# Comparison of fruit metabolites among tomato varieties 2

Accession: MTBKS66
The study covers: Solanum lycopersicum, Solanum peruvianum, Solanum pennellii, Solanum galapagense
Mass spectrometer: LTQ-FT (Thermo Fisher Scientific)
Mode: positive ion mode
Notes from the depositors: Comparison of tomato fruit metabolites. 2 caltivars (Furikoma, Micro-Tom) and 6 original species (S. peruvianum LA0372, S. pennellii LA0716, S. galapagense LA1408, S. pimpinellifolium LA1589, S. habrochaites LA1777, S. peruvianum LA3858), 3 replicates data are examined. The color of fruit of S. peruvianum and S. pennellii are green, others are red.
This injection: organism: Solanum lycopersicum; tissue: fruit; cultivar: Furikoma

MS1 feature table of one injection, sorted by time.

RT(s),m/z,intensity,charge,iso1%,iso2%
2330,1102.664,6.6e3,-,-,-
2330,266.229,4.5e3,-,-,-
2332,266.233,3.2e4,-,-,-
2332,609.311,7.5e3,-,-,-
2332,783.607,6.6e3,-,-,-
2332,377.047,6.0e3,-,-,-
2334,782.504,6.5e3,-,-,-
2334,521.354,5.0e3,-,-,-
2335,810.952,5.9e3,-,-,-
2337,545.946,8.5e3,-,-,-
2337,380.043,7.0e3,-,-,-
2337,811.387,4.4e3,-,-,-
2339,381.036,2.3e4,-,-,-
2339,378.020,7.4e3,-,-,-
2341,309.998,1.8e4,-,-,-
2342,378.039,4.3e4,-,-,-
2342,266.233,3.0e4,-,-,-
2342,540.604,1.8e4,-,-,-
2342,595.290,1.2e4,-,-,-
2342,224.186,9.5e3,-,-,-
2342,785.580,7.4e3,-,-,-
2346,818.917,1.5e4,-,-,-
2346,143.061,6.1e3,-,-,-
2346,781.581,5.6e3,-,-,-
2348,611.277,6.6e3,-,-,-
2352,307.998,4.4e3,-,-,-
2353,433.260,3.9e4,-,-,-
2353,1125.690,9.9e3,-,-,-
2353,433.254,8.2e3,-,-,-
2353,612.210,7.8e3,-,-,-
2353,377.047,7.0e3,-,-,-
2355,198.186,1.0e4,-,-,-
2355,450.287,1.0e4,-,-,-
2355,271.188,1.0e4,-,-,-
2355,381.031,4.7e3,-,-,-
2357,782.552,4.6e4,-,-,-
2357,1139.618,6.1e3,-,-,-
2359,810.885,1.2e4,-,-,-
2359,1123.644,1.0e4,-,-,-
2359,760.515,8.6e3,-,-,-
2359,780.587,5.2e3,-,-,-
2361,376.050,7.7e3,-,-,-
2361,1132.742,6.3e3,-,-,-
2363,812.422,8.9e3,-,-,-
2363,545.945,7.8e3,-,-,-
2363,609.311,6.3e3,-,-,-
2363,236.177,5.4e3,-,-,-
2365,541.274,1.1e4,-,-,-
2365,143.118,1.0e4,-,-,-
2365,207.159,4.5e3,-,-,-
2366,308.001,2.1e4,-,-,-
2366,253.086,1.7e4,-,-,-
2366,239.212,1.0e4,-,-,-
2366,744.556,8.3e3,-,-,-
2366,780.574,7.8e3,-,-,-
2366,811.440,7.5e3,-,-,-
2366,1102.664,5.8e3,-,-,-
2370,609.240,8.6e3,-,-,-
2374,266.233,2.9e4,-,-,-
2374,309.998,1.6e4,-,-,-
2375,551.353,9.6e3,-,-,-
2375,784.560,8.6e3,-,-,-
2375,610.305,7.9e3,-,-,-
2375,1124.644,5.4e3,-,-,-
2377,780.528,7.2e3,-,-,-
2377,783.607,6.8e3,-,-,-
2379,520.333,5.6e4,1,25,-
2379,520.348,3.3e4,1,25,31
2379,810.384,1.4e4,-,-,-
2379,520.355,1.2e4,-,-,-
2379,545.946,1.0e4,-,-,-
2379,540.956,9.3e3,-,-,-
2380,433.259,1.7e4,-,-,-
2380,345.282,9.9e3,-,-,-
2380,198.186,9.1e3,-,-,-
2380,1128.618,8.0e3,-,-,-
2380,610.214,6.6e3,-,-,-
2384,338.342,1.7e4,-,-,-
2385,1141.664,1.2e4,-,-,-
2385,469.348,9.8e3,-,-,-
2387,783.556,2.2e4,1,29,-
2387,308.001,1.8e4,-,-,-
2389,781.538,7.6e3,-,-,-
2391,249.206,3.1e4,-,-,-
2391,142.098,2.0e4,-,-,-
2391,382.030,1.7e4,-,-,-
2391,918.626,1.7e4,-,-,-
2392,309.998,2.0e4,-,-,-
2392,607.267,1.3e4,-,-,-
2392,540.939,1.3e4,-,-,-
2392,812.424,8.1e3,-,-,-
2392,380.042,7.5e3,-,-,-
2396,454.299,2.4e4,-,-,-
2396,780.574,7.9e3,-,-,-
2396,810.451,6.2e3,-,-,-
2398,454.287,5.7e4,1,19,-
2399,541.617,1.4e4,-,-,-
2401,311.222,1.6e4,-,-,-
2401,811.403,1.1e4,-,-,-
2401,376.050,5.2e3,-,-,-
